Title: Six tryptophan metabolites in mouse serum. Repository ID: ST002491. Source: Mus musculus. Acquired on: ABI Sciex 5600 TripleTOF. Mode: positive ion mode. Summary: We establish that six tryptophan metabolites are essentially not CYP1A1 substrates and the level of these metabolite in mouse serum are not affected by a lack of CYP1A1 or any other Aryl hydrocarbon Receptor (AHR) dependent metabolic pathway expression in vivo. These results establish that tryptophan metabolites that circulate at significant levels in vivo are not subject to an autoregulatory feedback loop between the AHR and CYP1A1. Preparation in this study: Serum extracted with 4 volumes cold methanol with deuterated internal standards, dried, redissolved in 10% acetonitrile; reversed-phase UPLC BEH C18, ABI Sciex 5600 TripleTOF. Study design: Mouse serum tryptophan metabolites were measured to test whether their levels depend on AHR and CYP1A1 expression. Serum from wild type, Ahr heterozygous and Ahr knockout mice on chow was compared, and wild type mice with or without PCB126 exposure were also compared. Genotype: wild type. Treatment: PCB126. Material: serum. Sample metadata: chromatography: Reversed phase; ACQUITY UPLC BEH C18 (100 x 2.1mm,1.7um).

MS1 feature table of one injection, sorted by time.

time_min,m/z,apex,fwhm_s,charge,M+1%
5.55,271.116,2.0e3,10,-,-
5.55,540.347,7.7e2,10,-,-
5.55,510.335,3.7e2,21,-,-
5.55,236.939,3.6e2,14,-,-
5.55,294.195,3.4e2,57,-,-
5.55,427.310,2.9e2,36,-,-
5.55,567.337,2.8e2,17,-,-
5.55,333.223,2.7e2,26,-,-
5.55,182.984,2.7e2,19,-,-
5.55,223.094,2.6e2,24,-,-
5.55,357.153,2.5e2,36,-,-
5.55,749.457,2.5e2,19,-,-
5.55,241.883,2.5e2,19,-,-
5.55,479.323,2.4e2,29,-,-
5.55,407.265,2.0e2,48,-,-
5.59,289.162,1.1e3,12,-,-
5.59,582.392,2.5e2,14,-,-
5.59,562.328,1.6e2,17,-,-
5.59,195.912,1.5e2,26,-,-
5.66,316.061,1.2e3,14,-,-
5.66,140.068,6.6e2,59,-,-
5.66,267.120,4.5e2,26,-,-
5.74,583.192,2.2e3,7,-,-
5.74,548.347,9.7e2,17,-,-
5.74,595.404,5.4e2,21,-,-
5.74,537.362,4.5e2,14,-,-
5.78,568.375,1.0e3,19,-,-
5.78,677.409,7.6e2,19,-,-
5.78,503.318,7.5e2,183,-,-
5.78,757.531,6.5e2,24,-,-
5.78,463.328,6.0e2,43,-,-
5.78,697.478,5.3e2,17,-,-
5.78,393.246,5.3e2,29,-,-
5.78,310.230,5.1e2,36,-,-
5.78,423.259,5.1e2,24,-,-
5.78,498.329,4.5e2,26,-,-
5.78,585.406,4.3e2,33,-,-
5.78,72.937,4.3e2,335,-,-
5.78,128.971,3.6e2,10,-,-
5.78,259.115,3.4e2,14,-,-
5.78,313.235,2.8e2,21,-,-
5.78,265.106,2.7e2,10,-,-
5.82,656.465,4.0e2,24,-,-
5.82,84.959,3.7e2,287,-,-
5.82,366.248,3.0e2,26,-,-
5.82,650.417,2.5e2,67,-,-
5.86,225.110,1.3e3,14,-,-
5.86,579.408,6.6e2,43,-,-
5.86,592.375,4.6e2,29,-,-
5.86,377.254,4.4e2,29,-,-
5.86,451.291,3.9e2,24,-,-
5.86,171.992,2.8e2,33,-,-
5.86,307.212,2.3e2,24,-,-
5.90,417.245,1.3e3,157,1,32
5.90,684.461,7.4e2,21,-,-
5.90,173.078,3.7e2,33,-,-
5.90,555.370,3.4e2,19,-,-
5.90,543.399,3.1e2,10,-,-
5.90,299.179,2.9e2,17,-,-
5.90,308.087,2.8e2,31,-,-
5.90,145.930,2.3e2,26,-,-
5.90,357.151,2.1e2,26,-,-
5.94,432.266,5.7e2,78,-,-
5.94,531.314,5.2e2,59,-,-
5.94,653.447,3.4e2,45,-,-
5.94,619.402,3.1e2,57,-,-
5.94,479.319,2.6e2,24,-,-
6.02,183.102,1.5e3,14,-,-
6.02,239.090,7.0e2,26,-,-
6.02,181.084,3.6e2,14,-,-
6.02,163.075,1.5e2,14,-,-
6.06,333.189,6.6e2,12,-,-
6.06,352.237,4.5e2,150,-,-
6.06,216.128,3.6e2,50,-,-
6.06,279.120,1.9e2,17,-,-
6.06,195.912,1.7e2,17,-,-
6.10,629.436,6.9e2,12,-,-
6.10,614.412,6.7e2,12,-,-
6.10,385.220,5.9e2,31,-,-
6.10,275.159,5.9e2,14,-,-
6.10,360.208,5.1e2,29,-,-
6.10,490.306,4.9e2,21,-,-
6.10,758.535,4.9e2,14,-,-
6.10,742.501,4.8e2,24,-,-
6.10,463.324,4.8e2,19,-,-
6.10,446.279,4.3e2,12,-,-
6.10,498.363,4.2e2,55,-,-
6.10,697.436,3.5e2,17,-,-
6.10,556.402,3.3e2,21,-,-
6.10,308.207,3.2e2,14,-,-
6.10,299.183,3.2e2,76,-,-
6.10,371.318,3.0e2,14,-,-
6.10,510.336,3.0e2,19,-,-
6.10,482.337,2.9e2,45,-,-
6.10,313.904,2.8e2,17,-,-
6.10,258.887,2.6e2,74,-,-
6.10,562.363,2.5e2,17,-,-
6.10,184.984,1.8e2,19,-,-
6.14,338.220,5.9e2,93,-,-
6.14,354.247,5.8e2,21,-,-
6.14,785.523,5.7e2,14,-,-
6.14,672.456,5.1e2,10,-,-
6.14,429.247,4.9e2,29,-,-
6.14,523.348,4.9e2,31,-,-
6.14,589.354,4.3e2,24,-,-
6.14,647.397,4.3e2,17,-,-
6.14,443.260,3.9e2,24,-,-
6.14,427.311,3.9e2,14,-,-
6.14,634.387,3.7e2,12,-,-
6.14,393.293,3.6e2,21,-,-
6.14,582.391,3.5e2,10,-,-
6.14,639.398,3.1e2,14,-,-
6.14,324.240,3.1e2,36,-,-
6.14,261.135,2.7e2,17,-,-
6.14,379.233,2.6e2,69,-,-
6.14,183.061,2.5e2,12,-,-
6.14,241.884,2.2e2,33,-,-
6.14,299.109,2.1e2,17,-,-
6.14,149.023,1.9e2,36,-,-
6.22,345.193,4.0e2,21,-,-
6.26,202.115,1.4e3,12,-,-
6.26,130.064,1.3e3,17,-,-
6.26,188.070,1.2e3,7,-,-
6.26,313.060,1.1e3,14,-,-
6.26,231.076,7.9e2,10,-,-
6.26,610.356,4.4e2,12,-,-
6.26,677.441,1.9e2,24,-,-
6.26,187.924,1.5e2,24,-,-
6.30,223.094,1.2e3,7,-,-
6.30,605.387,1.2e3,45,-,-
6.30,697.465,8.1e2,10,-,-
6.30,347.244,6.7e2,24,-,-
6.30,315.144,4.6e2,52,-,-
6.30,239.127,4.1e2,24,-,-
6.30,299.112,3.8e2,21,-,-
6.30,691.423,3.8e2,48,-,-
6.30,537.325,3.8e2,17,-,-
6.30,659.481,3.7e2,19,-,-
6.30,125.986,3.5e2,190,-,-
6.30,465.307,3.5e2,50,-,-
6.30,440.286,3.4e2,19,-,-
6.30,60.044,3.4e2,86,-,-
6.30,328.184,3.3e2,29,-,-
6.30,81.937,3.2e2,178,-,-
6.30,344.176,2.7e2,43,-,-
6.30,269.100,2.3e2,17,-,-
6.30,203.053,2.1e2,76,-,-
6.30,553.324,1.8e2,24,-,-
6.34,208.097,2.0e3,10,-,-
6.34,612.403,1.0e3,24,-,-
6.34,437.273,6.1e2,59,-,-
6.34,255.057,5.3e2,19,-,-
6.34,521.369,5.3e2,69,-,-
6.34,640.436,5.2e2,17,-,-
6.34,613.415,4.9e2,14,-,-
6.34,643.450,4.1e2,86,-,-
6.34,451.294,4.1e2,12,-,-
6.34,669.406,3.6e2,17,-,-
6.34,279.094,3.5e2,81,-,-
6.34,616.462,3.3e2,62,-,-
6.34,497.332,2.9e2,38,-,-
6.34,183.065,2.9e2,14,-,-
6.34,562.330,2.8e2,19,-,-
6.34,603.369,2.8e2,31,-,-
6.34,423.295,2.7e2,57,-,-
6.34,382.280,2.7e2,62,-,-
6.34,167.105,2.4e2,29,-,-
6.34,407.263,2.2e2,33,-,-
6.34,61.007,1.9e2,76,-,-
6.38,741.498,7.8e2,12,-,-
6.38,671.451,4.4e2,83,-,-
6.38,98.961,3.1e2,76,-,-
6.38,822.378,3.1e2,24,-,-
6.38,642.412,2.8e2,21,-,-
6.38,455.307,2.4e2,14,-,-
6.38,229.104,2.4e2,14,-,-
6.38,281.136,2.4e2,19,-,-
6.38,301.074,1.9e2,24,-,-
6.42,360.213,1.4e3,7,-,-
6.42,179.106,3.4e2,21,-,-
6.42,525.327,3.3e2,57,-,-
6.46,377.215,5.1e2,12,-,-
6.46,555.375,3.6e2,55,-,-
6.46,619.401,2.9e2,40,-,-
6.46,261.129,2.2e2,24,-,-
6.46,585.412,2.0e2,24,-,-
6.46,522.370,1.8e2,19,-,-
6.50,303.177,4.5e2,29,-,-
6.50,55.009,2.8e2,43,-,-
6.50,620.372,1.7e2,24,-,-
6.50,697.439,1.4e2,12,-,-
6.54,388.207,1.2e3,12,-,-
6.54,239.089,6.3e2,14,-,-
6.57,641.407,3.6e2,38,-,-
6.61,496.319,3.4e2,38,-,-
6.61,832.494,2.3e2,19,-,-
6.61,154.967,1.7e2,48,-,-
6.61,614.447,1.7e2,36,-,-
6.61,182.985,1.5e2,29,-,-
6.61,397.229,1.4e2,14,-,-
6.65,263.087,1.9e3,12,-,-
6.65,272.034,7.2e2,7,-,-
6.65,545.330,5.9e2,12,-,-
6.65,655.460,5.9e2,64,-,-
6.65,465.302,5.1e2,17,-,-
6.65,613.410,4.1e2,38,-,-
6.65,158.154,3.2e2,17,-,-
6.65,427.313,2.8e2,40,-,-
6.65,214.114,2.8e2,86,-,-
6.65,116.071,2.4e2,43,-,-
6.65,324.237,2.2e2,45,-,-
6.65,479.320,2.0e2,33,-,-
6.65,336.132,1.8e2,19,-,-
6.65,139.963,1.8e2,26,-,-
6.65,184.986,1.7e2,36,-,-
6.69,626.419,8.3e2,83,-,-
6.69,548.347,6.4e2,14,-,-
6.69,697.471,4.8e2,38,-,-
6.69,358.192,3.8e2,12,-,-
6.69,639.395,3.5e2,43,-,-
6.69,701.494,3.4e2,12,-,-
6.69,216.129,3.0e2,45,-,-
6.69,269.097,2.8e2,12,-,-
6.69,402.218,2.8e2,45,-,-
6.69,582.392,2.7e2,50,-,-
6.69,128.970,2.6e2,57,-,-
6.69,829.547,2.6e2,19,-,-
6.69,137.963,2.1e2,48,-,-
6.69,551.343,2.0e2,12,-,-
6.69,414.272,1.9e2,19,-,-
6.69,313.235,1.7e2,26,-,-
6.69,308.209,1.7e2,45,-,-
6.69,345.151,1.5e2,19,-,-
6.77,71.929,3.1e2,83,-,-
6.77,467.287,1.8e2,17,-,-
6.81,195.099,1.9e3,12,-,-
6.81,223.094,1.1e3,12,-,-
6.81,155.107,8.7e2,10,-,-
6.81,330.195,7.5e2,21,-,-
6.81,183.101,4.9e2,12,-,-
6.81,137.096,3.4e2,14,-,-
6.81,421.240,3.4e2,19,-,-
6.81,155.070,3.0e2,14,-,-
6.81,241.142,3.0e2,14,-,-
6.81,227.125,2.9e2,24,-,-
6.81,439.169,2.6e2,19,-,-
6.81,507.319,1.9e2,21,-,-
6.81,281.137,1.7e2,12,-,-
6.81,138.973,1.4e2,17,-,-
6.85,124.965,6.1e2,230,-,-
6.85,345.187,4.2e2,48,-,-
6.85,209.080,3.8e2,17,-,-
6.85,721.467,3.3e2,12,-,-
6.85,443.260,3.0e2,26,-,-
6.85,151.075,2.8e2,19,-,-
6.85,460.261,2.3e2,24,-,-
6.85,642.408,1.9e2,21,-,-
6.85,553.322,1.8e2,24,-,-
6.85,642.871,1.7e2,17,2,115
6.85,504.322,1.7e2,12,-,-
6.85,229.106,1.5e2,17,-,-
6.85,149.023,1.4e2,14,-,-
6.89,347.204,5.1e2,14,-,-
6.89,473.271,4.2e2,14,-,-
6.89,159.964,3.6e2,107,-,-
6.89,687.472,3.5e2,10,-,-
6.89,366.249,3.5e2,12,-,-
6.89,562.330,3.5e2,10,-,-
6.89,527.369,3.3e2,36,-,-
6.89,755.519,3.3e2,24,-,-
6.89,735.447,3.3e2,21,-,-
6.89,556.404,3.1e2,50,-,-
6.89,327.143,2.9e2,45,-,-
6.89,455.311,2.8e2,14,-,-
6.89,241.883,2.8e2,31,-,-
6.89,236.940,2.6e2,86,-,-
6.89,313.906,2.4e2,48,-,-
6.89,123.964,2.3e2,21,-,-
6.89,622.422,2.3e2,29,-,-
6.89,314.166,2.3e2,31,-,-
6.89,124.086,2.1e2,26,-,-
6.89,145.954,1.8e2,12,-,-
6.89,589.319,1.8e2,21,-,-
6.89,207.100,1.7e2,12,-,-
6.89,415.265,1.7e2,26,-,-
6.89,90.506,1.7e2,17,-,-
6.89,131.968,1.7e2,24,-,-
6.93,634.385,2.0e2,12,-,-
6.93,414.268,1.7e2,14,-,-
6.93,275.890,1.5e2,26,-,-
6.97,267.120,4.4e2,19,-,-
6.97,128.950,4.3e2,162,-,-
6.97,698.404,2.7e2,12,-,-
7.01,383.113,2.0e3,10,-,-
7.01,513.072,1.4e3,10,-,-
7.01,243.102,1.3e3,10,-,-
7.01,547.310,1.5e2,17,-,-
7.01,538.809,1.5e2,19,-,-
7.05,702.499,3.3e2,24,-,-
7.05,360.207,3.3e2,33,-,-
7.05,625.377,3.2e2,29,-,-
7.05,83.996,2.8e2,119,-,-
7.05,469.326,2.7e2,29,-,-
7.05,501.382,2.7e2,26,-,-
7.05,382.243,2.0e2,14,-,-
7.05,171.992,1.8e2,14,-,-
7.05,108.960,1.7e2,19,-,-
7.09,96.960,7.2e2,323,-,-
7.09,451.289,5.9e2,14,-,-
7.09,543.398,5.2e2,14,-,-
7.09,637.452,5.0e2,14,-,-
7.09,285.279,4.7e2,48,-,-
7.09,476.292,4.7e2,31,-,-
7.09,773.563,4.6e2,19,1,72
7.09,589.355,4.5e2,12,-,-
7.09,177.089,4.4e2,10,-,-
7.09,772.513,4.1e2,74,-,-
7.09,650.414,3.9e2,17,-,-
7.09,297.131,3.8e2,14,-,-
7.09,126.966,3.8e2,71,-,-
7.09,599.391,3.7e2,40,-,-
7.09,195.912,3.5e2,12,-,-
7.09,437.276,3.5e2,43,-,-
7.09,231.159,3.4e2,100,-,-
7.09,303.884,3.2e2,12,-,-
7.09,510.331,3.2e2,40,-,-
7.09,357.152,2.9e2,50,-,-
7.09,664.430,2.6e2,17,-,-
7.09,522.371,2.6e2,26,-,-
7.09,223.132,2.5e2,24,-,-
7.09,620.369,2.2e2,17,-,-
7.09,357.224,1.9e2,26,-,-
7.09,183.063,1.7e2,14,-,-
7.09,77.999,1.6e2,31,-,-
7.13,641.409,4.3e2,21,-,-
7.13,657.432,2.8e2,43,-,-
7.13,465.269,2.7e2,12,-,-
7.17,672.451,4.9e2,17,-,-
7.17,537.363,4.4e2,17,-,-
7.17,68.993,4.4e2,78,-,-
7.17,753.941,1.7e2,14,-,-
7.17,659.482,1.6e2,17,-,-
7.25,391.232,4.5e2,19,-,-
7.29,700.491,1.1e3,19,-,-
7.29,771.511,9.3e2,57,-,-
7.29,140.068,8.6e2,24,-,-
7.29,410.281,6.6e2,36,-,-
7.29,53.015,5.0e2,26,-,-
7.33,243.031,2.2e3,10,-,-
7.33,727.485,1.3e3,24,1,39
7.33,547.345,1.3e3,119,-,-
7.33,252.109,1.2e3,12,-,-
7.33,715.518,1.1e3,29,-,-
7.33,255.058,1.0e3,14,-,-
7.33,139.006,1.0e3,12,-,-
7.33,164.056,9.9e2,10,-,-
7.33,281.055,9.4e2,10,-,-
7.33,500.380,8.6e2,38,-,-
7.33,279.009,7.8e2,10,-,-
7.33,198.033,5.5e2,10,-,-
7.33,669.404,4.9e2,38,-,-
7.33,184.059,4.1e2,38,-,-
7.33,816.983,3.6e2,24,-,-
7.33,518.303,3.6e2,29,-,-
7.33,115.075,3.0e2,29,-,-
7.37,329.194,1.8e3,411,-,-
7.37,657.478,1.6e3,109,-,-
7.37,564.381,7.5e2,17,-,-
7.37,597.420,7.4e2,78,-,-
7.37,253.106,7.4e2,10,-,-
7.37,407.266,6.9e2,19,-,-
7.37,671.457,6.3e2,24,-,-
7.37,601.438,6.3e2,19,-,-
7.37,310.230,6.2e2,29,-,-
7.37,633.381,6.1e2,19,-,-
7.37,482.334,5.4e2,14,-,-
7.37,388.239,5.3e2,26,-,-
7.37,714.510,3.9e2,21,-,-
7.37,344.176,2.9e2,43,-,-
7.37,385.181,2.5e2,21,-,-
7.41,287.058,1.4e3,21,-,-
7.41,272.155,4.9e2,38,-,-
7.45,257.136,1.9e3,482,-,-
7.45,707.456,5.0e2,24,-,-
7.45,429.247,4.3e2,43,-,-
7.45,521.365,3.7e2,19,-,-
7.45,245.077,3.4e2,21,-,-
7.45,167.106,3.4e2,14,-,-
7.49,185.115,2.0e3,12,-,-
7.49,197.116,7.8e2,12,-,-
7.49,101.059,4.4e2,36,-,-
7.49,72.937,3.7e2,67,-,-
7.49,358.197,3.7e2,24,-,-
7.49,286.133,2.5e2,12,-,-
7.49,239.089,2.3e2,12,-,-
7.53,269.136,1.7e3,10,-,-
7.53,277.102,1.2e3,14,-,-
7.53,271.087,7.6e2,12,-,-
7.53,403.227,5.3e2,33,-,-
7.53,301.074,5.2e2,7,-,-
